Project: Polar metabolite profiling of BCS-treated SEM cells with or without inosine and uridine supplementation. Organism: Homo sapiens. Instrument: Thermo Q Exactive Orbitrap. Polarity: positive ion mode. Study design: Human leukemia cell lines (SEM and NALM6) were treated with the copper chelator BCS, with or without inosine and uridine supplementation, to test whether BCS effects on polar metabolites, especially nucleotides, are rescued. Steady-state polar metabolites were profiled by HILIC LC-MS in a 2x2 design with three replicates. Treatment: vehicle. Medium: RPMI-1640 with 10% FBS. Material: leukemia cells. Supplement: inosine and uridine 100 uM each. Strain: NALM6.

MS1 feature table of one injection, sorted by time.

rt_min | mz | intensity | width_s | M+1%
10.21 | 337.171 | 1.3e5 | 19 | -
10.21 | 912.003 | 9.7e4 | 12 | -
10.21 | 783.469 | 8.2e4 | 10 | -
10.21 | 160.097 | 7.9e4 | 7 | -
10.23 | 759.974 | 2.8e5 | 33 | 35
10.23 | 589.009 | 2.3e5 | 20 | 30
10.23 | 300.092 | 9.7e4 | 15 | -
10.25 | 214.091 | 5.6e5 | 203 | -
10.25 | 551.953 | 2.2e5 | 23 | -
10.25 | 191.019 | 1.8e5 | 22 | -
10.25 | 525.030 | 1.5e5 | 17 | -
10.25 | 564.920 | 1.3e5 | 17 | -
10.25 | 753.969 | 1.1e5 | 20 | -
10.25 | 399.104 | 1.0e5 | 13 | -
10.25 | 237.163 | 6.9e4 | 15 | -
10.25 | 283.175 | 6.9e4 | 7 | -
10.27 | 546.999 | 3.4e5 | 20 | 24
10.27 | 436.108 | 1.1e5 | 28 | -
10.27 | 429.040 | 9.0e4 | 23 | -
10.27 | 410.025 | 7.6e4 | 12 | -
10.29 | 567.969 | 1.2e5 | 28 | -
10.29 | 230.175 | 1.0e5 | 129 | -
10.29 | 560.924 | 9.3e4 | 12 | -
10.29 | 545.959 | 9.1e4 | 13 | -
10.29 | 137.059 | 8.5e4 | 14 | -
10.29 | 628.950 | 7.7e4 | 9 | -
10.29 | 245.077 | 6.9e4 | 17 | -
10.29 | 570.457 | 6.1e4 | 41 | -
10.31 | 348.070 | 8.2e5 | 28 | -
10.31 | 381.082 | 7.2e5 | 26 | -
10.31 | 364.067 | 3.2e5 | 20 | -
10.31 | 218.046 | 1.0e5 | 10 | -
10.31 | 172.116 | 9.1e4 | 17 | -
10.31 | 295.211 | 8.8e4 | 148 | -
10.31 | 401.070 | 8.7e4 | 13 | -
10.31 | 236.057 | 8.4e4 | 7 | -
10.31 | 314.146 | 8.1e4 | 69 | -
10.31 | 175.148 | 7.4e4 | 37 | -
10.33 | 213.098 | 9.1e5 | 179 | -
10.33 | 319.113 | 1.8e5 | 20 | -
10.33 | 207.061 | 1.6e5 | 80 | -
10.33 | 280.066 | 1.5e5 | 17 | -
10.33 | 404.060 | 1.1e5 | 23 | -
10.33 | 292.066 | 1.0e5 | 38 | -
10.33 | 563.922 | 9.9e4 | 22 | -
10.33 | 139.018 | 7.8e4 | 21 | -
10.33 | 188.128 | 7.7e4 | 67 | -
10.33 | 346.057 | 7.0e4 | 13 | -
10.33 | 134.117 | 6.6e4 | 15 | -
10.35 | 398.073 | 2.0e5 | 26 | -
10.35 | 310.076 | 1.4e5 | 81 | -
10.35 | 216.196 | 8.1e4 | 12 | -
10.35 | 506.257 | 8.0e4 | 17 | -
10.35 | 502.243 | 7.8e4 | 12 | -
10.37 | 261.037 | 1.5e5 | 15 | -
10.37 | 158.045 | 9.1e4 | 81 | -
10.37 | 291.032 | 7.9e4 | 26 | -
10.39 | 127.039 | 1.9e5 | 19 | -
10.39 | 349.074 | 1.2e5 | 43 | -
10.39 | 344.227 | 9.4e4 | 76 | -
10.39 | 142.123 | 9.2e4 | 118 | -
10.39 | 124.039 | 8.5e4 | 23 | -
10.39 | 166.086 | 8.2e4 | 75 | -
10.40 | 231.097 | 8.3e5 | 7 | -
10.40 | 257.076 | 7.5e5 | 5 | -
10.40 | 239.066 | 7.0e5 | 5 | -
10.40 | 303.082 | 6.1e5 | 5 | -
10.40 | 319.076 | 5.8e5 | 5 | -
10.40 | 275.087 | 5.6e5 | 5 | -
10.40 | 249.108 | 3.8e5 | 5 | -
10.40 | 213.087 | 3.4e5 | 5 | -
10.40 | 328.087 | 3.1e5 | 26 | -
10.40 | 195.076 | 2.4e5 | 7 | -
10.40 | 279.090 | 1.8e5 | 8 | -
10.40 | 426.068 | 1.6e5 | 43 | -
10.40 | 164.103 | 1.3e5 | 14 | -
10.40 | 278.063 | 1.1e5 | 7 | -
10.40 | 416.000 | 1.0e5 | 51 | -
10.40 | 293.050 | 1.0e5 | 19 | -
10.40 | 268.103 | 8.9e4 | 26 | -
10.40 | 141.066 | 8.9e4 | 19 | -
10.40 | 212.085 | 8.5e4 | 145 | -
10.40 | 400.305 | 7.7e4 | 13 | -
10.40 | 350.326 | 7.4e4 | 19 | -
10.40 | 363.070 | 7.2e4 | 9 | -
10.40 | 183.102 | 7.1e4 | 20 | -
10.40 | 126.022 | 7.1e4 | 17 | -
10.40 | 568.095 | 6.8e4 | 12 | -
10.40 | 259.113 | 6.5e4 | 12 | -
10.42 | 391.043 | 6.5e5 | 17 | 15
10.42 | 226.051 | 8.7e4 | 10 | -
10.42 | 81.045 | 7.6e4 | 61 | -
10.42 | 386.037 | 6.2e4 | 17 | -
10.44 | 202.035 | 3.1e5 | 15 | -
10.44 | 225.016 | 1.7e5 | 14 | -
10.44 | 243.026 | 1.5e5 | 14 | -
10.44 | 205.082 | 1.4e5 | 16 | -
10.44 | 283.018 | 1.2e5 | 17 | -
10.44 | 458.307 | 8.9e4 | 15 | -
10.44 | 518.257 | 7.9e4 | 198 | -
10.44 | 308.061 | 7.8e4 | 14 | -
10.44 | 370.097 | 7.4e4 | 12 | -
10.44 | 744.081 | 6.7e4 | 7 | -
10.46 | 247.056 | 2.9e5 | 12 | -
10.46 | 184.142 | 1.2e5 | 6 | -
10.46 | 207.005 | 8.8e4 | 10 | -
10.46 | 138.019 | 8.2e4 | 17 | -
10.48 | 526.431 | 1.0e5 | 76 | -
10.48 | 267.083 | 8.3e4 | 5 | -
10.48 | 225.039 | 6.9e4 | 9 | -
10.50 | 243.074 | 1.5e5 | 36 | -
10.50 | 463.070 | 1.3e5 | 33 | -
10.50 | 340.348 | 7.3e4 | 20 | -
10.50 | 172.116 | 7.3e4 | 42 | -
10.52 | 249.071 | 1.6e5 | 33 | -
10.52 | 436.108 | 6.7e4 | 13 | -
10.52 | 229.045 | 6.4e4 | 9 | -
10.54 | 307.065 | 8.9e5 | 16 | 11
10.54 | 305.097 | 2.9e5 | 15 | -
10.54 | 387.033 | 2.3e5 | 26 | -
10.54 | 184.139 | 1.1e5 | 16 | -
10.54 | 463.089 | 1.0e5 | 14 | -
10.54 | 762.591 | 8.0e4 | 32 | -
10.54 | 152.071 | 6.5e4 | 6 | -
10.54 | 488.124 | 6.4e4 | 7 | -
10.56 | 172.060 | 1.9e5 | 17 | -
10.56 | 327.079 | 1.3e5 | 14 | -
10.56 | 233.015 | 9.2e4 | 33 | -
10.56 | 267.062 | 9.0e4 | 7 | -
10.56 | 242.175 | 8.8e4 | 19 | -
10.56 | 163.112 | 8.6e4 | 30 | -
10.56 | 524.124 | 8.5e4 | 14 | -
10.56 | 163.071 | 8.4e4 | 21 | -
10.56 | 189.196 | 8.0e4 | 25 | -
10.56 | 143.045 | 7.7e4 | 19 | -
10.56 | 485.053 | 7.4e4 | 9 | -
10.56 | 384.295 | 6.4e4 | 8 | -
10.56 | 197.044 | 6.3e4 | 14 | -
10.58 | 381.042 | 2.6e5 | 16 | -
10.58 | 299.087 | 1.3e5 | 21 | -
10.58 | 435.075 | 8.1e4 | 12 | -
10.58 | 142.086 | 6.6e4 | 9 | -
10.60 | 484.276 | 2.9e5 | 21 | 26
10.60 | 470.114 | 2.7e5 | 20 | -
10.60 | 329.047 | 9.9e4 | 30 | -
10.60 | 304.032 | 7.1e4 | 32 | -
10.60 | 438.220 | 6.9e4 | 8 | -
10.60 | 412.108 | 6.4e4 | 23 | -
10.62 | 187.000 | 4.0e5 | 19 | -
10.62 | 140.995 | 1.7e5 | 19 | -
10.62 | 124.039 | 8.4e4 | 33 | -
10.62 | 158.081 | 6.9e4 | 54 | -
10.62 | 417.064 | 6.8e4 | 16 | -
10.62 | 290.240 | 6.6e4 | 12 | -
10.64 | 475.069 | 2.0e5 | 19 | -
10.66 | 246.985 | 8.5e5 | 56 | -
10.66 | 252.993 | 3.1e5 | 37 | -
10.66 | 208.982 | 1.7e5 | 19 | -
10.66 | 442.098 | 1.0e5 | 23 | -
10.66 | 160.097 | 8.4e4 | 27 | -
10.66 | 577.413 | 5.7e4 | 11 | -
10.68 | 462.992 | 4.5e5 | 27 | 19
10.68 | 506.257 | 6.3e4 | 11 | -
10.70 | 446.022 | 2.1e5 | 22 | -
10.70 | 290.145 | 1.2e5 | 14 | -
10.70 | 390.064 | 6.9e4 | 23 | -
10.70 | 237.164 | 6.8e4 | 15 | -
10.70 | 196.060 | 6.7e4 | 20 | -
10.70 | 469.000 | 6.4e4 | 15 | -
10.72 | 447.018 | 8.0e5 | 25 | 17
10.72 | 363.053 | 2.5e5 | 40 | -
10.72 | 334.984 | 1.2e5 | 20 | -
10.72 | 408.006 | 7.8e4 | 15 | -
10.72 | 206.055 | 6.8e4 | 6 | -
10.74 | 441.066 | 4.3e5 | 33 | -
10.74 | 330.029 | 2.7e5 | 27 | -
10.74 | 404.024 | 1.8e5 | 23 | -
10.74 | 708.487 | 7.2e4 | 14 | -
10.74 | 186.124 | 7.0e4 | 8 | -
10.74 | 213.039 | 6.7e4 | 12 | -
10.74 | 336.092 | 6.4e4 | 18 | -
10.75 | 104.107 | 8.5e5 | 36 | -
10.75 | 113.023 | 1.3e5 | 16 | -
10.75 | 560.126 | 1.2e5 | 23 | -
10.75 | 461.996 | 1.2e5 | 23 | -
10.75 | 482.996 | 1.1e5 | 29 | -
10.75 | 415.028 | 9.4e4 | 26 | -
10.75 | 404.103 | 9.1e4 | 14 | -
10.75 | 542.116 | 9.1e4 | 61 | -
10.75 | 424.088 | 8.7e4 | 18 | -
10.75 | 299.037 | 8.7e4 | 18 | -
10.75 | 288.071 | 7.9e4 | 21 | -
10.75 | 350.326 | 7.8e4 | 180 | -
10.75 | 128.107 | 7.1e4 | 52 | -
10.75 | 383.092 | 6.9e4 | 14 | -
10.75 | 400.305 | 6.7e4 | 14 | -
10.75 | 329.032 | 6.2e4 | 8 | -
10.77 | 181.008 | 4.2e5 | 28 | -
10.77 | 88.112 | 2.2e5 | 118 | -
10.77 | 392.062 | 1.2e5 | 37 | -
